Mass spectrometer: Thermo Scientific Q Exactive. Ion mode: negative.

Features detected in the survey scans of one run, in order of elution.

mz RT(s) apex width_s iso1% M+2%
134.894 147 9.8e4 32 - -
278.000 147 6.8e4 76 - -
209.129 147 4.9e4 6 - -
183.037 147 4.2e4 10 - -
315.254 148 4.0e5 6 20 6
253.217 148 1.5e5 5 20 -
539.504 148 1.4e5 4 39 -
275.045 148 6.6e4 9 - -
112.971 148 6.0e4 16 - -
351.221 148 2.3e5 5 16 -
511.472 148 1.8e5 4 36 -
128.035 148 6.5e4 24 - -
309.170 148 5.6e4 4 - -
301.238 148 4.2e4 6 - -
258.240 148 4.0e4 5 - -
187.097 148 3.6e4 6 - -
163.040 149 3.5e5 7 13 -
154.014 149 3.2e5 11 - -
146.966 149 2.4e5 19 - -
251.013 149 1.1e5 7 - -
171.012 149 4.4e4 6 - -
393.241 149 4.1e4 6 - -
302.220 149 3.9e4 11 - -
241.217 149 3.5e5 5 19 -
277.181 149 4.7e4 5 - -
277.217 149 4.0e4 6 - -
255.104 150 3.9e5 7 17 -
149.024 150 1.5e5 9 - -
161.108 150 4.0e4 99 - -
894.204 150 3.7e4 5 76 -
299.201 151 3.6e5 5 21 -
356.171 151 2.7e5 5 18 -
301.217 151 1.8e5 11 - -
156.998 151 4.7e4 40 - -
329.152 151 4.5e4 5 - -
91.022 152 2.2e5 4 - -
236.105 152 2.2e5 5 12 -
167.037 152 1.6e5 5 - -
221.155 152 1.4e5 5 - -
773.587 152 1.4e5 7 53 16
669.531 152 6.3e4 7 42 -
915.598 152 6.3e4 7 56 -
220.147 152 5.2e4 5 - -
313.238 152 4.0e4 5 - -
746.168 152 3.9e4 7 57 -
599.489 152 3.7e5 7 40 8
213.186 152 1.1e5 7 - -
431.139 152 1.0e5 7 - -
698.285 152 7.6e4 7 64 -
501.431 152 7.0e4 7 33 -
711.289 152 4.6e4 7 37 -
533.420 152 4.6e4 7 - -
613.505 152 4.2e4 7 44 -
655.551 153 3.8e5 8 39 11
297.243 153 3.4e5 6 20 -
473.399 153 3.3e5 7 31 8
697.318 153 1.6e5 7 - -
221.082 153 1.3e5 6 - -
253.123 153 7.0e4 5 - -
305.024 153 6.1e4 6 - -
327.265 153 5.3e4 7 - -
671.547 153 4.5e4 8 - -
571.457 154 5.3e4 7 - -
190.948 154 4.6e4 5 - -
188.951 154 6.6e4 5 - -
163.061 154 4.2e4 9 - -
120.045 154 4.0e4 9 - -
119.034 154 4.0e4 5 - -
697.291 155 2.1e5 8 21 -
701.557 155 9.2e4 7 - -
729.588 155 5.1e4 7 68 -
391.288 155 4.8e4 25 - -
585.431 155 3.6e4 5 - -
179.038 155 3.6e5 68 - -
233.154 155 3.3e5 7 17 -
445.084 155 1.6e5 8 28 -
585.328 155 1.1e5 7 42 -
637.173 155 4.6e4 6 - -
239.023 155 4.6e4 5 - -
119.947 155 4.0e4 25 - -
269.212 156 2.9e5 5 16 -
132.045 156 1.8e5 53 - -
623.573 156 5.4e4 5 - -
390.240 156 5.3e4 5 - -
121.072 156 4.0e4 40 - -
443.247 157 3.5e5 6 19 8
167.037 157 2.9e5 5 - -
431.087 157 2.6e5 6 25 18
155.027 157 9.8e4 43 - -
207.166 157 9.3e4 2 - -
595.541 157 7.9e4 6 37 -
168.030 157 5.3e4 9 - -
537.147 157 5.2e4 5 - -
674.128 157 4.4e4 6 - -
194.046 157 4.4e4 15 - -
95.010 157 3.6e4 27 - -
188.035 157 1.8e5 10 12 -
291.196 157 1.5e5 7 - -
185.154 157 1.5e5 6 - -
299.259 157 7.9e4 7 - -
505.176 157 7.2e4 7 - -
99.009 157 6.8e4 6 - -
165.108 157 6.5e4 9 - -
655.421 157 5.5e4 5 - -
365.117 157 5.0e4 5 - -
357.068 158 1.2e5 8 21 -
250.145 158 9.9e4 9 - -
160.061 158 5.9e4 13 - -
706.635 158 3.8e4 5 - -
283.080 158 2.4e5 10 18 -
537.202 158 8.5e4 6 - -
147.012 158 7.2e4 6 - -
164.972 158 6.1e4 6 - -
600.109 158 4.2e4 5 - -
247.170 159 5.6e4 6 - -
163.896 159 5.5e4 6 - -
296.929 159 5.3e4 4 - -
140.919 160 2.2e5 5 - -
96.977 160 7.5e4 34 - -
141.914 160 4.5e4 5 - -
143.912 160 4.2e4 6 - -
396.348 160 2.8e5 5 26 -
142.917 160 2.2e5 5 - -
242.176 160 1.9e5 5 20 -
254.882 160 1.9e5 6 - -
502.419 160 4.9e4 5 - -
526.090 160 4.7e4 4 - -
450.093 160 4.2e4 6 - -
155.082 160 3.6e4 42 - -
252.884 161 2.0e5 5 - -
93.019 161 5.2e4 7 - -
80.893 161 4.7e4 4 - -
211.134 161 2.9e5 6 16 -
473.384 161 2.7e5 6 33 -
74.990 161 1.9e5 3 - -
225.062 161 1.6e5 15 - -
369.051 161 1.1e5 5 - -
150.009 161 9.6e4 11 - -
267.054 161 7.8e4 7 - -
357.014 161 6.8e4 5 - -
151.006 161 6.7e4 8 - -
91.957 161 5.7e4 4 - -
99.926 161 4.8e4 15 - -
376.074 161 4.5e4 2 - -
249.051 161 4.4e4 4 - -
178.051 161 4.4e4 6 - -
349.055 161 4.2e4 3 - -
234.150 161 3.9e4 5 - -
515.204 161 3.7e4 2 - -
179.035 162 2.6e5 13 - -
387.097 162 2.3e5 8 18 44
110.958 162 2.2e5 29 - -
241.039 162 2.0e5 5 - -
225.007 162 2.0e5 11 - -
416.022 162 1.4e5 6 - -
92.021 162 1.4e5 4 - -
501.415 162 1.2e5 7 - -
253.144 162 1.2e5 5 - -
93.001 162 1.1e5 7 - -
521.082 162 1.0e5 5 - -
420.249 162 1.0e5 3 - -
209.154 162 8.2e4 4 - -
200.093 162 7.8e4 5 - -
524.269 162 7.1e4 3 - -
463.095 162 6.8e4 3 - -
465.258 162 6.5e4 2 - -
479.337 162 5.8e4 5 - -
239.165 162 5.2e4 5 - -
431.032 162 5.1e4 5 - -
432.340 162 5.0e4 2 - -
449.043 162 4.9e4 3 - -
250.981 162 4.8e4 6 - -
174.954 162 3.9e4 5 - -
127.076 162 3.8e4 6 - -
454.170 162 2.1e5 5 - -
539.251 162 1.8e5 5 - -
281.106 162 1.5e5 4 - -
167.020 162 1.2e5 4 - -
210.931 162 1.1e5 5 - -
467.243 162 8.6e4 7 - -
253.075 162 8.5e4 7 - -
312.299 162 8.3e4 3 - -
80.893 162 8.0e4 7 - -
317.072 162 7.7e4 6 - -
433.011 162 7.2e4 3 - -
78.896 162 6.8e4 11 - -
269.088 162 6.7e4 4 - -
448.328 162 6.6e4 4 - -
302.165 162 6.2e4 4 - -
524.144 162 5.4e4 4 - -
529.446 162 5.0e4 2 - -
467.255 162 4.5e4 4 - -
419.054 162 4.4e4 3 - -
283.113 163 3.0e5 9 18 -
404.301 163 2.4e5 4 - -
267.090 163 2.4e5 29 - -
515.431 163 2.3e5 4 - -
257.239 163 2.2e5 3 - -
389.077 163 1.9e5 4 - -
221.104 163 1.3e5 105 - -
498.274 163 1.2e5 3 - -
362.186 163 1.0e5 5 - -
457.225 163 1.0e5 8 - -
402.294 163 7.1e4 7 - -
768.529 163 6.9e4 3 - -
130.059 163 6.9e4 3 - -
165.894 163 6.7e4 10 - -
497.250 163 6.5e4 6 - -
134.024 163 6.1e4 3 - -
613.540 163 3.8e4 3 - -
521.170 164 2.7e5 6 - -
300.026 164 2.4e5 8 - -
242.060 164 2.2e5 7 - -
74.990 164 2.1e5 2 - -
96.960 164 1.2e5 11 - -
271.228 164 1.1e5 6 - -
132.868 164 8.9e4 3 - -
436.245 164 8.3e4 4 - -
299.080 164 2.5e5 7 - -
431.337 164 2.3e5 6 - -
487.399 164 2.2e5 6 - -
456.169 164 2.0e5 5 - -
243.053 164 1.4e5 6 - -
137.986 164 1.3e5 3 - -
250.002 164 1.2e5 3 - -
265.075 165 4.0e5 30 - -
418.595 165 3.9e5 6 - -
715.609 165 3.7e5 5 47 -
421.308 165 2.8e5 5 35 63
400.306 165 2.3e5 7 - -
164.035 165 2.1e5 6 - -
375.025 165 1.5e5 4 - -
410.199 165 1.5e5 6 - -
192.048 165 1.2e5 3 - -
119.976 165 1.2e5 5 - -
180.030 165 9.2e4 3 - -
497.126 165 9.2e4 4 - -
379.262 165 9.2e4 6 - -
694.567 165 3.8e5 4 - -
401.291 165 3.6e5 7 - -
116.928 165 3.0e5 7 - -
269.248 165 2.6e5 7 15 -
722.598 165 1.7e5 4 - -
415.306 165 1.6e5 4 - -
470.242 165 1.5e5 11 - -
393.028 165 1.2e5 5 - -
376.251 165 1.2e5 6 - -
569.335 165 1.1e5 2 - -
391.050 165 1.0e5 5 - -
92.050 165 1.0e5 4 - -
242.103 165 4.9e4 5 - -
522.174 165 4.7e4 6 - -
372.275 166 3.0e5 8 36 -
666.535 166 2.9e5 4 - -
376.271 166 2.1e5 8 - -
130.944 166 2.0e5 15 - -
100.737 166 1.8e5 7 - -
333.091 166 1.3e5 3 - -
393.527 166 1.3e5 6 - -
100.933 166 9.7e4 3 - -
488.402 166 9.5e4 4 - -
119.035 166 5.4e4 13 - -
186.077 166 5.2e4 6 - -
94.083 166 4.6e4 6 - -
122.975 166 1.3e5 2 - -
135.945 166 1.2e5 3 - -
791.551 166 5.0e4 6 - -
300.080 166 4.2e4 6 - -
223.134 167 2.9e5 5 - -
206.009 167 1.5e5 3 - -
409.254 167 1.4e5 2 - -
203.082 167 1.2e5 3 - -
352.213 167 1.0e5 10 - -
449.257 167 8.9e4 4 - -
388.287 167 4.0e4 5 - -
77.934 167 3.9e4 7 - -
373.260 167 3.1e5 6 33 -
297.243 167 2.0e5 7 23 -
511.219 167 2.0e5 7 - -
412.196 167 1.9e5 6 - -
163.076 167 1.4e5 5 - -
357.014 167 1.0e5 3 - -
365.024 167 7.4e4 6 - -
469.219 167 5.7e4 7 - -
763.521 167 4.5e4 5 - -
407.256 168 2.8e5 5 - -
371.281 168 2.2e5 5 - -
429.194 168 2.2e5 4 - -
434.275 168 1.4e5 5 - -
241.217 168 9.7e4 6 - -
123.902 168 9.7e4 5 - -
445.221 168 8.3e4 5 - -
136.999 168 7.8e4 3 - -
361.479 168 6.6e4 5 - -
315.058 169 3.4e5 7 - -
76.970 169 3.1e5 32 - -
443.223 169 1.8e5 9 - -
316.057 169 1.0e5 5 - -
248.973 169 1.0e5 22 - -
97.450 169 8.8e4 6 - -
496.239 169 8.4e4 9 - -
99.926 169 8.3e4 5 - -
315.064 169 7.4e4 2 - -
743.473 169 1.5e5 5 - -
215.015 169 1.5e5 10 - -
224.165 169 1.0e5 8 - -
145.050 169 9.9e4 4 - -
95.952 169 8.1e4 5 - -
156.005 169 7.6e4 8 - -
347.244 169 7.1e4 4 - -
213.149 169 6.8e4 6 - -
133.066 169 6.7e4 3 - -
771.504 170 1.4e5 5 - -
363.267 170 9.9e4 5 - -
149.060 170 9.1e4 11 - -
255.171 170 8.6e4 5 - -
275.045 170 8.5e4 3 - -
150.002 170 7.4e4 3 - -
408.259 170 6.6e4 2 - -
300.043 170 6.6e4 7 - -
487.172 170 6.2e4 5 - -
372.284 170 6.0e4 5 - -
242.103 170 5.9e4 5 - -
269.088 170 5.9e4 3 - -
127.040 170 5.5e4 9 - -
208.934 170 3.8e5 9 - -
279.124 170 3.7e5 6 22 -
76.970 170 3.5e5 2 - -
165.055 170 2.6e5 6 - -
210.931 170 1.5e5 7 - -
235.181 170 9.0e4 8 - -
457.186 170 9.0e4 6 - -
199.134 170 8.0e4 7 - -
119.025 170 6.6e4 13 - -
132.868 170 6.3e4 5 - -
185.082 170 5.8e4 7 - -
99.009 170 5.2e4 8 - -
472.890 170 5.2e4 4 - -
489.170 170 5.0e4 6 - -
185.118 170 5.0e4 8 - -
239.129 170 4.9e4 5 - -
209.934 170 4.7e4 7 - -
190.051 171 3.6e5 3 12 -
461.348 171 1.7e5 4 25 -
459.332 171 1.6e5 5 - -
223.134 171 1.6e5 3 - -
476.192 171 1.1e5 6 - -
459.202 171 9.6e4 3 - -
145.050 171 9.6e4 3 - -
744.476 171 9.6e4 6 - -
228.205 171 8.9e4 8 - -
213.051 171 7.4e4 5 - -
377.281 171 6.9e4 4 - -
159.064 171 6.7e4 6 - -
510.223 171 6.4e4 2 - -
385.046 171 6.0e4 5 - -
180.030 171 5.4e4 22 - -
197.093 171 5.4e4 11 - -
217.012 171 4.7e4 11 - -
180.041 171 4.4e4 5 - -
498.273 171 4.0e4 8 - -
333.228 171 2.7e5 6 21 -
202.051 171 2.4e5 6 14 -
154.947 171 2.4e5 24 - -
403.270 171 1.3e5 5 - -
136.015 171 1.0e5 9 - -
191.107 171 9.0e4 9 - -
493.123 171 8.8e4 5 - -
409.273 171 8.2e4 5 - -
106.041 171 8.1e4 6 - -
301.005 171 7.2e4 6 - -
499.374 171 5.9e4 3 - -
232.924 171 4.4e4 13 - -
473.546 171 4.2e4 5 - -
471.246 171 3.9e4 5 - -
174.056 172 3.0e5 6 - -
445.186 172 1.5e5 6 48 -
421.155 172 1.2e5 5 - -
96.977 172 1.1e5 11 - -
436.291 172 8.4e4 3 - -
373.295 172 7.8e4 6 - -
451.306 172 6.9e4 3 - -
465.104 172 5.6e4 5 - -
150.056 172 5.6e4 10 - -
178.051 172 5.4e4 7 - -
186.077 172 5.4e4 6 - -
95.010 172 4.7e4 9 - -
112.999 172 4.6e4 7 - -
209.067 172 4.4e4 5 - -
183.049 172 4.2e4 10 - -
155.071 172 3.9e4 3 - -
192.030 172 3.6e4 11 - -
433.316 173 4.1e5 6 28 -
218.046 173 1.6e5 5 - -
151.040 173 1.4e5 15 - -
130.066 173 1.1e5 4 - -
138.056 173 1.0e5 17 - -
196.025 173 9.6e4 7 - -
146.061 173 9.4e4 5 - -
163.015 173 6.8e4 11 - -
